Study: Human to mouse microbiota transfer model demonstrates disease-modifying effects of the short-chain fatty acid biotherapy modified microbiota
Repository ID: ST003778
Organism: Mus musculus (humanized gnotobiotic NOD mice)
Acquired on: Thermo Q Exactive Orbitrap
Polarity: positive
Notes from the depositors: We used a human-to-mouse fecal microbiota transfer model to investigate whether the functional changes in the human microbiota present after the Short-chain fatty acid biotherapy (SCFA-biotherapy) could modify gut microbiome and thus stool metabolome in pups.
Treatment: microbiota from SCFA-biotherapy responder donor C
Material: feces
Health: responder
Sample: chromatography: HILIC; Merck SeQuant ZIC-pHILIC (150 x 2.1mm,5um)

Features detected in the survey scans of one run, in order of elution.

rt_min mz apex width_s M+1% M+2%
10.58 188.1286 1.7e6 13 - -
10.58 169.0694 1.6e6 15 - -
10.58 170.0929 1.6e6 18 - -
10.58 215.1395 1.5e6 17 - -
10.58 95.0604 1.1e6 8 - -
10.59 142.0634 2.3e6 24 - -
10.59 410.1666 1.4e6 14 - -
10.59 164.0709 1.3e6 15 - -
10.59 310.1283 1.3e6 34 - -
10.61 299.2445 5.0e6 24 - -
10.61 220.0829 1.6e6 36 - -
10.61 196.6006 1.2e6 12 - -
10.61 369.1307 1.2e6 15 - -
10.62 211.1181 4.3e6 17 - -
10.62 156.0770 3.9e6 15 - -
10.62 182.0681 2.1e6 16 - -
10.62 203.0556 1.5e6 27 - -
10.62 352.1519 1.1e6 8 - -
10.64 337.1435 2.6e6 24 - -
10.64 141.0478 2.0e6 8 - -
10.64 129.0549 1.5e6 29 - -
10.64 193.1422 1.5e6 49 - -
10.64 215.1134 1.3e6 9 - -
10.64 147.0655 1.2e6 35 - -
10.64 179.0820 1.1e6 28 - -
10.64 193.1075 1.1e6 6 - -
10.65 355.2226 3.4e6 15 25 -
10.65 325.1757 2.7e6 17 - -
10.65 206.0664 2.2e6 18 - -
10.65 354.1671 1.9e6 32 - -
10.65 280.0927 1.6e6 15 - -
10.65 301.1200 1.2e6 14 - -
10.65 366.2026 1.1e6 34 - -
10.67 233.1004 4.4e6 15 - -
10.67 231.0975 2.7e6 23 - -
10.67 240.0982 2.1e6 24 - -
10.67 406.2087 1.9e6 19 - -
10.67 266.1137 1.7e6 21 - -
10.67 320.1343 1.7e6 21 - -
10.67 356.1470 1.3e6 15 - -
10.67 467.2849 1.1e6 9 - -
10.68 300.1438 3.0e6 45 - -
10.68 368.1336 2.8e6 15 - -
10.68 141.0860 2.4e6 10 - -
10.68 211.0698 1.7e6 20 - -
10.68 332.1333 1.2e6 45 - -
10.68 338.1715 1.1e6 37 - -
10.70 164.0921 5.7e6 23 - -
10.70 243.1342 3.1e6 24 - -
10.70 329.1345 2.6e6 16 - -
10.70 186.1130 2.6e6 19 - -
10.70 322.1405 1.7e6 33 - -
10.70 218.1391 1.4e6 37 - -
10.70 191.1031 1.4e6 26 - -
10.70 144.0810 1.3e6 9 - -
10.70 437.1566 1.2e6 7 - -
10.70 262.1486 1.2e6 15 - -
10.70 277.0924 1.1e6 13 - -
10.71 256.1405 4.5e6 21 - -
10.71 300.1200 3.9e6 27 26 -
10.71 349.1107 3.1e6 11 - -
10.71 352.1871 1.5e6 59 - -
10.71 341.1845 1.5e6 20 - -
10.71 186.0874 1.4e6 10 - -
10.71 207.0662 1.4e6 11 - -
10.71 340.1571 1.4e6 24 - -
10.71 192.0662 1.3e6 38 - -
10.73 246.1452 3.4e6 15 - -
10.73 291.1557 1.2e6 104 - -
10.73 113.0710 1.2e6 6 - -
10.74 194.1032 3.3e6 16 - -
10.74 184.0973 3.2e6 22 - -
10.74 316.1521 1.5e6 30 - -
10.74 330.1677 1.3e6 54 - -
10.76 217.0984 5.7e6 19 - -
10.76 378.1760 2.4e6 75 - -
10.76 263.1325 1.7e6 29 - -
10.76 218.1134 1.1e6 33 - -
10.77 208.0818 3.9e6 19 - -
10.77 254.1385 3.4e6 15 - -
10.77 181.0590 2.2e6 20 - -
10.77 134.0603 1.8e6 15 - -
10.77 233.1132 1.8e6 23 - -
10.77 246.0168 1.5e6 12 - -
10.77 148.0394 1.4e6 9 - -
10.77 250.0935 1.3e6 45 - -
10.77 181.0976 1.2e6 10 - -
10.77 310.1504 1.2e6 25 - -
10.77 384.1788 1.1e6 10 - -
10.79 220.1084 2.5e6 16 - -
10.79 305.1347 1.2e6 7 - -
10.79 116.0495 1.1e6 8 - -
10.80 498.1243 2.3e6 12 - -
10.80 271.0814 2.1e6 18 - -
10.80 298.0908 1.9e6 32 - -
10.80 144.0446 1.6e6 14 - -
10.80 306.1555 1.4e6 27 - -
10.80 282.0965 1.2e6 5 - -
10.82 272.1250 5.8e6 44 - -
10.82 196.0719 4.1e6 19 - -
10.82 214.1191 3.4e6 18 - -
10.82 146.0717 3.1e6 28 - -
10.82 234.0876 2.8e6 10 - -
10.82 262.0924 2.3e6 36 - -
10.82 201.0879 2.1e6 53 - -
10.82 415.1148 1.7e6 10 - -
10.82 187.0583 1.6e6 30 - -
10.82 266.1602 1.6e6 19 - -
10.82 351.1550 1.4e6 22 - -
10.83 208.0978 3.4e6 5 - -
10.83 252.0247 2.9e6 16 - -
10.83 208.0290 2.6e6 5 - -
10.83 232.0820 2.3e6 14 - -
10.83 417.2016 1.7e6 23 - -
10.83 390.2032 1.6e6 23 - -
10.83 252.1598 1.6e6 17 - -
10.83 348.1553 1.4e6 13 - -
10.83 284.1613 1.4e6 25 - -
10.83 138.0435 1.3e6 14 - -
10.83 378.2018 1.1e6 64 - -
10.85 280.1403 4.3e6 23 - -
10.85 280.1656 4.1e6 16 - -
10.85 208.0877 2.1e6 10 - -
10.85 335.1806 1.6e6 13 - -
10.85 453.2686 1.5e6 15 - -
10.85 217.1078 1.5e6 46 - -
10.85 406.1711 1.3e6 23 - -
10.86 244.1548 2.2e6 24 - -
10.86 353.1347 1.6e6 52 - -
10.86 274.2131 1.4e6 15 - -
10.86 217.0901 1.4e6 18 - -
10.88 175.0794 4.7e6 14 18 -
10.88 349.1516 2.7e6 14 - -
10.88 373.1603 2.5e6 20 - -
10.88 324.1106 2.0e6 15 - -
10.88 291.1278 1.6e6 11 - -
10.88 402.1873 1.4e6 29 - -
10.88 312.1569 1.2e6 18 - -
10.88 442.2203 1.2e6 28 - -
10.89 225.0985 5.1e6 19 - -
10.89 227.1282 4.3e6 16 - -
10.89 278.1127 2.1e6 12 - -
10.89 222.0877 2.0e6 24 - -
10.89 363.1562 1.1e6 8 - -
10.89 371.1574 1.1e6 20 - -
10.91 196.1085 5.7e6 14 - -
10.91 305.1494 2.4e6 13 - -
10.91 477.2363 2.0e6 15 - -
10.91 248.1496 1.9e6 18 - -
10.91 385.1604 1.1e6 8 - -
10.92 334.1762 5.0e6 16 - -
10.92 202.1190 4.3e6 16 - -
10.92 288.1433 4.0e6 22 - -
10.92 303.1052 1.1e6 32 - -
10.94 214.1080 4.4e6 25 20 -
10.94 260.1024 2.3e6 15 - -
10.94 421.1598 1.5e6 35 - -
10.94 175.0720 1.4e6 31 - -
10.96 301.0897 5.7e6 48 - -
10.96 142.0502 2.2e6 17 - -
10.96 290.0869 2.1e6 16 - -
10.96 430.1758 1.8e6 13 - -
10.96 300.0940 1.3e6 5 - -
10.97 413.2403 2.1e6 15 - -
10.97 342.1555 1.3e6 20 - -
10.97 310.1769 1.3e6 5 - -
10.97 382.1699 1.2e6 50 - -
10.99 399.1758 4.2e6 23 41 -
10.99 179.1071 1.9e6 11 - -
10.99 425.2402 1.1e6 22 - -
11.00 265.1052 3.2e6 15 - -
11.00 456.2129 2.1e6 15 - -
11.00 411.1874 1.5e6 36 - -
11.00 100.0758 1.5e6 21 - -
11.00 225.1236 1.4e6 82 - -
11.00 396.1775 1.1e6 14 - -
11.02 266.0892 2.2e6 24 - -
11.02 310.0913 1.5e6 60 - -
11.02 92.1103 1.2e6 12 - -
11.03 210.0767 5.2e6 33 - -
11.03 243.1231 4.5e6 13 - -
11.03 178.0717 3.9e6 27 - -
11.03 133.1055 2.6e6 16 - -
11.03 392.1669 1.7e6 19 - -
11.03 359.1451 1.7e6 23 - -
11.03 384.1888 1.5e6 10 - -
11.03 361.1614 1.1e6 16 - -
11.05 260.1495 4.5e6 15 - -
11.05 213.0981 3.2e6 113 - -
11.05 225.1124 2.9e6 14 - -
11.05 148.0607 1.7e6 12 - -
11.05 152.0708 1.6e6 16 - -
11.05 172.0721 1.3e6 15 - -
11.05 477.2712 1.1e6 13 - -
11.06 236.0924 5.5e6 18 - -
11.06 213.0874 4.5e6 33 - -
11.06 297.1812 2.0e6 16 - -
11.06 214.0914 1.8e6 107 - -
11.08 278.0891 5.8e6 17 - -
11.08 176.1286 4.8e6 22 - -
11.08 178.1079 3.6e6 43 - -
11.08 86.0965 3.2e6 15 - -
11.08 282.1089 2.0e6 19 - -
11.08 383.1817 1.4e6 47 - -
11.08 296.1133 1.2e6 29 - -
11.08 255.1457 1.2e6 25 - -
11.08 256.0934 1.2e6 8 - -
11.08 223.0946 1.2e6 38 - -
11.08 155.0819 1.1e6 8 - -
11.08 397.1611 1.1e6 26 - -
11.09 239.1029 3.6e6 29 - -
11.09 183.0747 3.6e6 15 - -
11.09 325.1382 3.4e6 59 - -
11.09 331.1002 2.3e6 36 - -
11.09 344.1328 1.8e6 22 - -
11.09 367.1506 1.6e6 25 - -
11.09 440.2071 1.3e6 8 - -
11.09 385.1604 1.2e6 30 - -
11.11 211.1062 4.4e6 19 - -
11.11 238.0826 3.3e6 15 - -
11.11 209.0926 1.6e6 16 - -
11.11 150.0898 1.3e6 15 - -
11.11 118.0763 1.2e6 10 - -
11.11 415.1732 1.1e6 6 - -
11.12 371.1827 2.6e6 13 - -
11.12 236.0671 2.6e6 14 - -
11.12 362.1572 1.9e6 15 - -
11.12 280.1045 1.3e6 34 - -
11.12 536.2580 1.3e6 12 - -
11.14 292.1656 3.2e6 15 - -
11.15 252.0869 4.3e6 25 25 -
11.15 315.1561 1.8e6 20 - -
11.15 118.0716 1.3e6 8 - -
11.17 271.1288 3.4e6 74 - -
11.17 322.1761 2.2e6 16 - -
11.17 469.2674 1.8e6 16 - -
11.17 278.1499 1.8e6 32 - -
11.17 299.1728 1.7e6 15 - -
11.17 382.2007 1.5e6 17 - -
11.17 226.0153 1.3e6 11 - -
11.17 300.1064 1.3e6 46 - -
11.18 273.1081 5.0e6 25 - -
11.18 381.2026 3.5e6 11 - -
11.18 344.1485 2.6e6 13 - -
11.18 243.0979 2.5e6 25 - -
11.18 295.1285 2.4e6 48 - -
11.18 203.1396 2.1e6 17 - -
11.18 329.0848 1.4e6 35 - -
11.18 368.2185 1.4e6 43 - -
11.18 190.0715 1.2e6 34 - -
11.20 439.2556 3.8e6 15 28 -
11.20 191.0490 1.4e6 15 - -
11.20 277.1038 1.4e6 20 - -
11.20 417.1886 1.1e6 10 - -
11.20 114.0552 1.1e6 41 - -
11.21 334.0928 1.9e6 18 - -
11.21 194.0821 1.1e6 15 - -
11.23 236.1287 4.5e6 15 - -
11.23 187.0718 3.0e6 22 - -
11.23 372.1809 1.7e6 15 - -
11.23 172.0972 1.6e6 40 - -
11.23 332.1490 1.4e6 31 - -
11.23 231.0859 1.3e6 33 - -
11.23 319.1501 1.3e6 26 - -
11.23 326.1242 1.3e6 40 - -
11.24 188.1034 5.4e6 21 - -
11.24 195.1135 3.3e6 15 - -
11.24 104.1070 1.8e6 13 - -
11.24 328.1389 1.8e6 39 - -
11.24 312.1274 1.7e6 32 - -
11.24 350.1708 1.1e6 15 - -
11.26 256.1299 3.6e6 39 - -
11.26 324.1923 2.8e6 21 - -
11.26 238.1291 2.7e6 18 - -
11.27 236.1139 2.8e6 49 - -
11.27 281.1617 1.9e6 10 - -
11.27 246.1090 1.6e6 30 - -
11.27 287.1617 1.5e6 17 - -
11.27 453.2722 1.4e6 21 - -
11.27 288.0885 1.2e6 20 - -
11.27 403.1827 1.2e6 12 - -
11.27 528.2346 1.2e6 12 - -
11.29 112.0507 3.0e6 15 - -
11.29 387.2606 1.4e6 11 - -
11.29 321.0758 1.3e6 20 - -
11.30 398.2289 2.5e6 18 - -
11.30 468.1717 1.5e6 13 - -
11.30 340.1235 1.3e6 32 - -
11.30 401.1932 1.1e6 24 - -
11.32 158.0927 5.6e6 15 - -
11.32 229.1187 5.5e6 20 - -
11.32 245.1612 4.9e6 15 - -
11.32 333.1154 3.5e6 11 - -
11.32 333.1547 3.2e6 13 - -
11.32 119.0553 1.3e6 11 - -
11.32 184.0815 1.2e6 5 - -
11.32 404.1546 1.1e6 11 - -
11.33 309.1080 2.1e6 26 - -
11.33 375.1590 1.8e6 25 - -
11.33 104.0529 1.7e6 16 - -
11.35 156.0725 5.6e6 15 - -
11.35 296.0746 2.4e6 16 - -
11.35 371.1592 1.2e6 28 - -
11.36 336.1921 4.8e6 18 - -
11.36 284.1342 1.2e6 18 - -
11.36 138.0490 1.1e6 10 - -
11.38 216.0984 5.8e6 25 - -
11.38 303.1385 1.9e6 38 - -
11.38 344.1334 1.1e6 12 - -
11.38 240.1090 1.1e6 35 - -
11.39 277.1180 3.8e6 19 - -
11.39 416.1575 1.2e6 18 - -
11.41 314.1720 2.8e6 16 - -
11.41 359.1584 2.1e6 19 - -
11.41 337.1959 1.1e6 9 - -
11.43 380.1553 1.7e6 46 - -
11.43 305.1350 1.6e6 20 - -
11.43 182.1026 1.5e6 12 - -
11.43 215.1397 1.1e6 19 - -
11.44 241.1074 1.9e6 13 - -
11.44 111.0554 1.7e6 16 - -
11.44 328.1520 1.5e6 16 - -
11.44 181.0978 1.3e6 17 - -
11.44 325.1764 1.3e6 45 - -
11.44 329.1710 1.3e6 43 - -
11.44 228.1346 1.2e6 14 - -
11.44 252.1231 1.1e6 72 - -
11.46 186.0878 2.3e6 24 - -
11.46 344.0922 1.7e6 17 - -
11.47 237.1532 3.5e6 15 - -
11.47 219.0866 2.6e6 33 - -
11.47 307.1654 2.3e6 15 - -
11.47 391.1879 1.8e6 19 - -
11.47 188.0563 1.6e6 21 - -
11.47 263.0895 1.4e6 36 - -
11.47 302.1231 1.3e6 14 - -
11.47 336.1677 1.1e6 14 - -
11.49 224.0923 5.0e6 34 - -
11.49 285.1575 4.6e6 16 - -
11.49 251.1397 4.0e6 16 - -
11.49 111.0442 3.9e6 24 - -
11.49 291.1063 2.7e6 31 - -
11.49 354.2021 2.5e6 21 - -
11.49 159.0769 1.3e6 16 - -
11.49 245.0635 1.1e6 29 - -
11.50 180.0772 2.8e6 15 - -
11.50 286.1414 2.4e6 39 - -
11.52 275.1238 4.4e6 75 - -
11.52 231.1342 3.1e6 15 - -
11.52 328.1702 3.0e6 20 - -
11.52 241.0821 1.7e6 27 - -
11.52 431.1778 1.7e6 31 32 -
11.52 303.1684 1.4e6 13 - -
11.52 316.1530 1.3e6 27 - -
11.52 205.1383 1.3e6 15 - -
11.52 226.0823 1.2e6 30 - -
11.52 342.1555 1.2e6 35 - -
11.53 315.1183 3.1e6 26 - -
11.53 385.1718 1.3e6 19 - -
11.53 286.1056 1.1e6 7 - -
11.55 225.0872 1.8e6 35 - -
11.55 296.1605 1.5e6 15 - -
11.55 465.2719 1.4e6 25 - -
11.55 392.1901 1.1e6 20 - -
11.56 217.0689 4.0e6 27 - -
11.56 176.1286 2.7e6 16 - -
11.58 367.1576 2.1e6 9 - -
11.58 189.1519 1.4e6 12 - -
11.58 127.0393 1.3e6 57 - -
11.58 365.1357 1.1e6 15 - -
11.58 413.2191 1.1e6 17 - -
11.59 186.0767 5.4e6 23 - -
11.59 335.1339 1.8e6 15 - -
11.59 270.1456 1.2e6 55 - -
11.61 188.0712 5.5e6 17 - -
11.61 320.1626 5.2e6 18 - -
11.61 293.1134 2.9e6 29 - -
11.61 331.1295 1.5e6 34 - -
11.62 254.1142 2.3e6 26 - -
11.62 189.1417 1.8e6 12 - -
11.62 237.0871 1.3e6 33 - -
11.62 238.1440 1.2e6 24 - -
11.64 138.0552 5.0e6 17 - -
11.64 255.0966 2.1e6 27 - -
11.64 323.1244 1.5e6 69 - -
11.64 355.1635 1.1e6 24 - -
11.65 211.1061 4.4e6 15 - -
11.65 140.0821 2.6e6 16 - -
11.65 274.1283 1.9e6 60 - -
11.65 332.1330 1.6e6 33 - -
11.65 298.1143 1.2e6 21 - -
11.67 309.1813 1.2e6 25 - -
11.68 189.0762 3.9e6 28 - -
11.68 316.1375 3.3e6 31 - -
11.68 290.0865 3.0e6 17 - -
11.68 252.1085 2.4e6 28 - -
11.68 225.1157 1.7e6 12 - -
11.68 270.1092 1.6e6 26 - -
11.68 262.1405 1.4e6 15 - -
11.68 326.1240 1.3e6 28 - -
